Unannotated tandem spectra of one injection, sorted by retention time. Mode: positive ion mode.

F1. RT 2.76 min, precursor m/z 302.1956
  86.0669	100
  143.0943	89
  129.0774	35
  84.0513	21
  110.0439	18
  120.0546	15
  159.0699	14
  70.0331	14
  211.0694	14
  132.0774	10
  188.0521	10
  283.0948	9
  146.0365	9
  144.0977	7
  185.0525	7
  170.0393	6
  112.0594	6
  132.0567	6

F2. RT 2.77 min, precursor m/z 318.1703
  188.0514	100
  86.0667	37
  146.0372	34
  205.0790	12
  159.0696	11
  144.0570	11
  189.0555	9
  129.0779	7
  110.0440	6
  120.0550	6
  84.0506	5
  170.0387	5
  130.0404	5
  132.0564	4
  118.0404	4
  147.0403	3
  156.0557	2
  69.0392	2

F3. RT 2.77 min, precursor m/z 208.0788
  120.0554	100
  103.0276	20
  84.0514	14
  137.0841	10
  121.0570	9
  110.0441	6
  98.0311	5
  154.0499	4
  146.0013	3
  86.0691	2
  111.0456	2
  83.0318	2
  109.9645	2

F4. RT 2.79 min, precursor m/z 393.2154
  128.0822	100
  114.0650	59
  273.1674	36
  86.0666	20
  230.1232	19
  309.1695	14
  216.1056	14
  231.1548	13
  129.0816	11
  227.1587	8
  198.0934	7
  164.0855	6
  150.0686	6
  132.0775	5
  120.0553	5
  212.1110	5
  136.0522	5
  84.0507	5

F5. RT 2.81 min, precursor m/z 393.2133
  128.0821	100
  114.0648	80
  86.0665	58
  273.1670	33
  129.0787	33
  120.0549	28
  200.0524	23
  216.1055	23
  230.1226	21
  175.0659	19
  246.0611	18
  110.0442	18
  84.0507	18
  183.0934	16
  309.1696	15
  221.0760	13
  141.0785	12
  166.0645	11

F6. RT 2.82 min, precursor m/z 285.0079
  108.0174	100
  155.9892	85
  92.0206	73
  129.9921	11
  109.0208	5
  156.9924	5
  93.0243	5
  110.0344	4
  84.0508	4
  129.0784	3
  65.0058	3
  157.9850	2
  131.9886	2

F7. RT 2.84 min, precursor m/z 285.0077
  108.0173	100
  92.0207	81
  155.9892	68
  129.9920	10
  110.0415	8
  84.0505	6
  65.0064	6
  120.0547	6
  223.0693	5
  129.0782	5
  93.0238	5
  267.0991	4
  156.9942	4
  86.0671	4
  109.0208	4
  128.0818	3
  80.0184	3
  70.0333	3

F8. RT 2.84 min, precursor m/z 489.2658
  229.1382	100
  136.0516	89
  326.1967	70
  233.1122	55
  129.0779	26
  261.1096	26
  70.0330	23
  86.0666	16
  327.2003	15
  230.1423	14
  110.0442	11
  120.0552	10
  126.0300	10
  137.0545	10
  84.0506	9
  159.0685	8
  234.1149	8
  262.1142	7

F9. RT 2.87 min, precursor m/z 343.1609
  86.0667	100
  110.0444	63
  129.0775	56
  159.0541	56
  185.1461	54
  195.0701	45
  70.0327	44
  120.0555	34
  84.0511	33
  167.0703	23
  141.0431	19
  136.0508	18
  155.0584	16
  130.0638	16
  183.1264	16
  334.1490	15
  229.1384	14
  277.1286	13

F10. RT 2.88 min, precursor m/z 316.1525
  120.0548	100
  110.0449	64
  129.0772	35
  86.0670	33
  121.0586	29
  159.0702	20
  84.0507	20
  144.0437	19
  188.0523	17
  70.0331	13
  197.0840	13
  241.1162	12
  303.1304	11
  130.0627	11
  189.0672	9
  112.0598	9
  167.0706	9
  193.0876	9

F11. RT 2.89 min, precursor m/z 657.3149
  647.2769	100
  639.3568	87
  220.0751	78
  554.2662	66
  133.0361	47
  648.2819	43
  272.1224	35
  129.0773	32
  640.3605	32
  284.1254	32
  203.0482	31
  341.1510	26
  256.1303	25
  657.3237	23
  364.1370	22
  382.6985	22
  136.0516	22
  555.2668	22

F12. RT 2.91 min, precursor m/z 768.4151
  245.0982	100
  413.1961	62
  243.1189	30
  414.1994	15
  246.1017	14
  356.2090	11
  768.4116	11
  524.3047	10
  282.1703	9
  411.2152	8
  169.0763	8
  215.1215	8
  526.2809	7
  129.0776	6
  86.0675	5
  244.1210	5
  316.1394	5
  453.2645	4

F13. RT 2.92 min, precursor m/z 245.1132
  120.0551	100
  154.0513	95
  98.0316	25
  70.0332	20
  172.0917	18
  153.0438	12
  160.0539	9
  217.1168	8
  84.0502	8
  103.0259	8
  245.1130	8
  86.0659	8
  121.0584	6
  155.0546	6
  110.0445	5
  159.0707	5
  137.0466	4
  129.0770	4

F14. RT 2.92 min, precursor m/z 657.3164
  647.2801	100
  220.0760	90
  129.0775	70
  229.1393	66
  554.2671	64
  639.3592	58
  133.0368	45
  86.0666	41
  272.1245	37
  341.1514	36
  657.3101	36
  284.1238	36
  655.3188	34
  640.3616	34
  648.2860	34
  203.0472	30
  256.1303	28
  183.1294	27

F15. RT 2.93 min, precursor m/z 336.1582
  136.0381	100
  148.0387	52
  204.1061	39
  120.0551	37
  84.0510	22
  129.0777	22
  143.0963	20
  86.0670	18
  110.0441	17
  70.0332	8
  161.0856	7
  137.0424	7
  130.0400	6
  166.0676	5
  175.0984	4
  177.0814	4
  185.0853	4
  188.0546	4

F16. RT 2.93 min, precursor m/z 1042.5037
  1042.5024	100
  647.2786	58
  648.2810	20
  283.1282	15
  396.2189	10
  368.2218	8
  284.1279	8
  493.2737	6
  1025.4818	6
  679.3546	5
  649.2830	5
  823.4136	4
  630.2554	4
  760.3695	4
  465.2759	3
  428.1845	3
  341.1508	3
  256.1307	3

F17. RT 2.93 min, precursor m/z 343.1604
  86.0667	100
  129.0777	61
  110.0453	59
  185.1444	54
  159.0547	52
  120.0554	40
  195.0690	39
  70.0329	34
  84.0502	30
  136.0522	29
  112.0605	24
  277.1287	22
  167.0688	17
  183.1298	16
  177.0574	16
  291.1354	14
  132.0770	14
  166.0682	14

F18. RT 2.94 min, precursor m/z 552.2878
  529.2958	100
  319.1506	70
  120.0550	46
  215.0855	35
  530.2979	32
  129.0777	27
  262.1052	27
  204.1165	26
  187.0880	26
  235.0918	20
  476.2106	18
  377.1382	15
  432.2395	14
  183.1298	13
  169.0764	13
  326.1609	11
  86.0668	11
  186.1047	11

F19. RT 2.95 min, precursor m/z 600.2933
  554.2665	100
  533.2347	70
  256.1299	50
  284.1267	43
  86.0665	42
  193.0631	38
  130.0406	37
  129.0781	36
  272.1216	34
  555.2698	29
  229.1388	29
  341.1497	27
  534.2374	27
  70.0329	24
  215.1212	23
  159.0694	22
  334.1702	19
  203.0840	18

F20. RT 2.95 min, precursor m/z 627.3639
  228.1180	100
  624.0316	91
  627.3567	88
  86.0670	70
  313.2109	69
  129.0779	65
  229.1382	43
  244.1485	43
  625.3394	34
  143.0939	33
  285.1425	28
  580.3463	27
  229.1021	27
  624.3298	27
  211.1286	27
  625.2769	26
  245.0976	24
  481.2739	24

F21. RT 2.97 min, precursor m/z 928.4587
  928.4576	100
  533.2325	94
  283.1276	55
  396.2169	34
  284.1273	23
  534.2357	23
  368.2206	23
  493.2730	10
  256.1306	9
  397.2203	8
  169.0761	8
  428.1870	7
  379.1931	6
  341.1526	6
  465.2769	6
  646.3197	5
  679.3553	5
  436.1758	5

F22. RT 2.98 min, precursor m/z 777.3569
  647.2782	100
  648.2811	38
  220.0756	27
  284.1270	27
  775.4087	27
  364.1398	23
  229.1378	21
  512.2056	20
  133.0356	19
  256.1301	18
  341.1509	18
  774.3711	17
  263.1256	14
  428.1857	13
  760.3668	13
  649.2825	13
  203.0489	13
  680.2982	13

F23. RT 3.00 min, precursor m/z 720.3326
  533.2332	100
  284.1257	46
  534.2346	34
  256.1297	30
  341.1508	24
  86.0669	21
  428.1857	18
  646.3174	18
  718.3505	17
  193.0640	14
  145.0371	14
  129.0782	13
  717.3547	13
  512.2089	12
  454.2132	11
  263.1253	11
  232.0774	11
  515.2213	11

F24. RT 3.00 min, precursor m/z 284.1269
  130.0403	100
  170.0392	13
  110.0451	10
  84.0516	8
  159.0712	8
  129.0758	7
  120.0537	7
  131.0457	7
  70.0343	6
  132.0552	4
  128.0816	4
  223.0694	4
  267.0954	4
  157.0849	3
  155.0583	3
  125.0459	3
  86.0654	3
  115.0615	3

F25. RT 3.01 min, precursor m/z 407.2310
  128.0821	100
  287.1838	27
  230.1223	19
  86.0665	18
  129.0809	15
  323.1863	10
  110.0447	9
  120.0548	8
  245.1710	7
  212.1117	7
  164.0857	6
  241.1753	6
  84.0504	6
  174.0910	5
  100.0845	4
  132.0779	4
  231.1253	3
  136.0512	3

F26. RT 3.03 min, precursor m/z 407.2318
  128.0822	100
  230.1223	21
  287.1834	19
  86.0668	14
  129.0825	12
  323.1850	8
  212.1110	8
  245.1707	6
  164.0858	6
  174.0918	5
  120.0550	5
  132.0774	4
  84.0507	4
  100.0837	3
  136.0511	3
  110.0445	3
  248.1332	3
  231.1252	3

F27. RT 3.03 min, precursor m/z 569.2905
  128.0826	100
  129.0784	95
  287.1843	77
  86.0670	63
  323.1853	63
  229.1383	47
  110.0444	46
  84.0511	34
  70.0337	29
  120.0553	29
  136.0514	26
  215.1214	25
  226.1381	21
  324.1889	20
  183.1307	19
  245.1708	19
  199.0896	19
  288.1888	18

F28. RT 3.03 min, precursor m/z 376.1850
  120.0551	100
  110.0442	89
  86.0669	74
  129.0773	73
  183.1288	37
  136.0529	34
  159.0553	31
  70.0345	29
  229.1397	27
  263.1240	27
  128.0822	26
  201.1039	25
  84.0513	24
  211.1258	21
  364.6700	19
  175.0995	18
  72.0488	18
  130.0617	16

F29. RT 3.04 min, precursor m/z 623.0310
  623.0316	100
  540.0043	89
  477.9853	34
  558.0170	27
  393.9638	17
  475.9898	17
  455.9822	15
  129.0774	12
  415.9650	10
  229.1381	10
  413.9707	9
  541.0048	8
  86.0667	7
  331.9426	7
  351.9513	6
  263.1252	6
  329.9489	5
  457.9807	5

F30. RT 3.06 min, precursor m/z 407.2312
  128.0820	100
  86.0671	28
  230.1238	24
  129.0794	21
  287.1824	17
  120.0549	12
  110.0449	11
  174.0918	9
  164.0848	9
  84.0502	8
  323.1880	8
  70.0330	6
  156.0537	6
  241.1764	5
  212.1126	5
  130.0416	5
  231.1247	4
  183.1293	4

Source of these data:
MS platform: impact HD
Sample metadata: medium: ISP2 agar; run type: medium control; method: C18 reversed phase, positive ESI, Q-TOF (impact HD); extract: 50% methanol in water
Project: Amycolatopsis sp AA4 - small dataset
